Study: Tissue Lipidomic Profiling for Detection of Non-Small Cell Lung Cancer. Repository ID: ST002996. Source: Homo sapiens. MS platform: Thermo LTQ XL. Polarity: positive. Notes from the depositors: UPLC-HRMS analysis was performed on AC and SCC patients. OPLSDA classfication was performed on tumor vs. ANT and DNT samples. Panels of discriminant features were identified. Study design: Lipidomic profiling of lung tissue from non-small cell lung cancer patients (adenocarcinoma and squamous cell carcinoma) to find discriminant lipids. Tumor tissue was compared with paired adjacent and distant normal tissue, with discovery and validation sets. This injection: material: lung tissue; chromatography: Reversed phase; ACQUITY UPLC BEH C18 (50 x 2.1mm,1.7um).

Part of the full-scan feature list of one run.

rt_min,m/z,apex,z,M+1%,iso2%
7.26,601.510,3.5e6,-,-,-
7.30,338.336,4.9e6,-,-,-
7.30,744.534,3.5e6,-,-,-
7.30,744.626,3.3e6,-,-,-
7.32,583.499,5.1e6,-,-,-
7.32,502.285,4.5e6,-,-,-
7.34,862.618,3.6e6,-,-,-
7.37,341.300,5.0e6,-,-,-
7.37,782.592,4.6e6,-,-,-
7.45,792.567,4.5e6,-,-,-
7.45,768.543,3.4e6,-,-,-
7.57,183.888,2.8e6,-,-,-
7.78,793.543,5.1e6,-,-,-
7.78,190.140,2.7e6,-,-,-
7.81,185.055,3.6e6,-,-,-
7.88,771.596,4.5e6,-,-,-
7.94,753.550,3.5e6,-,-,-
7.94,521.504,3.5e6,-,-,-
7.96,784.628,3.7e6,-,-,-
8.03,185.054,4.7e6,-,-,-
8.09,769.580,4.6e6,-,-,-
8.11,790.601,3.9e6,-,-,-
8.12,716.512,2.4e6,-,-,-
8.18,604.529,2.8e6,-,-,-
8.20,541.530,4.5e6,-,-,-
8.20,842.567,4.2e6,-,-,-
8.20,812.532,4.0e6,-,-,-
8.22,782.592,4.0e6,-,-,-
8.24,766.560,3.1e6,-,-,-
8.24,664.446,3.0e6,-,-,-
8.26,865.567,4.5e6,1,59,-
8.26,834.588,3.7e6,-,-,-
8.26,196.644,2.4e6,-,-,-
8.29,282.274,3.5e6,-,-,-
8.33,783.560,3.5e6,-,-,-
8.40,578.514,3.9e6,-,-,-
8.56,733.546,4.2e6,-,-,-
8.64,607.548,4.5e6,-,-,-
8.66,746.616,3.0e6,-,-,-
8.73,800.604,3.6e6,-,-,-
8.77,751.584,3.1e6,-,-,-
8.92,747.550,3.6e6,-,-,-
9.02,769.579,3.4e6,-,-,-
9.02,771.627,3.1e6,-,-,-
9.08,793.556,4.6e6,-,-,-
9.10,727.535,2.8e6,-,-,-
9.12,768.577,4.5e6,-,-,-
9.17,686.191,3.9e6,-,-,-
9.17,842.575,3.1e6,-,-,-
9.19,775.622,4.2e6,-,-,-
9.19,766.561,3.4e6,-,-,-
9.21,788.533,3.6e6,-,-,-
9.21,814.546,3.2e6,-,-,-
9.25,577.510,4.2e6,-,-,-
9.27,840.562,4.0e6,-,-,-
9.27,339.284,3.7e6,-,-,-
9.27,341.300,2.7e6,-,-,-
9.33,827.652,4.8e6,-,-,-
9.39,677.522,4.1e6,-,-,-
9.39,809.642,3.3e6,-,-,-
9.50,760.610,3.6e6,-,-,-
9.54,705.543,4.1e6,-,-,-
9.56,502.286,4.1e6,-,-,-
9.60,847.678,4.9e6,-,-,-
9.60,561.517,4.0e6,-,-,-
9.66,783.561,4.2e6,-,-,-
9.68,816.564,4.1e6,-,-,-
9.70,706.528,4.8e6,-,-,-
9.70,732.576,4.3e6,-,-,-
9.70,774.555,4.0e6,-,-,-
9.70,768.577,3.4e6,-,-,-
9.71,735.597,4.9e6,-,-,-
9.71,341.301,3.0e6,-,-,-
9.73,480.302,2.5e6,-,-,-
9.77,705.549,4.0e6,-,-,-
9.91,781.581,4.2e6,-,-,-
9.93,719.532,2.7e6,-,-,-
10.10,788.541,3.2e6,-,-,-
10.14,592.557,4.3e6,-,-,-
10.16,735.595,3.3e6,-,-,-
10.24,767.566,3.8e6,-,-,-
10.29,124.998,4.8e6,-,-,-
10.31,799.628,4.9e6,-,-,-
10.31,770.593,2.7e6,-,-,-
10.33,592.558,3.0e6,-,-,-
10.39,748.604,3.4e6,-,-,-
10.39,775.593,2.7e6,-,-,-
10.41,618.574,2.0e6,-,-,-
10.43,823.629,4.6e6,-,-,-
10.43,159.040,2.9e6,-,-,-
10.45,731.567,5.0e6,-,-,-
10.47,282.275,2.7e6,-,-,-
10.47,745.581,2.4e6,-,-,-
10.49,776.546,3.7e6,-,-,-
10.53,756.572,4.9e6,-,-,-
10.55,721.549,4.8e6,-,-,-
10.57,794.593,4.9e6,-,-,-
10.61,103.111,4.6e6,-,-,-
10.63,737.569,4.1e6,-,-,-
10.65,717.552,4.7e6,-,-,-
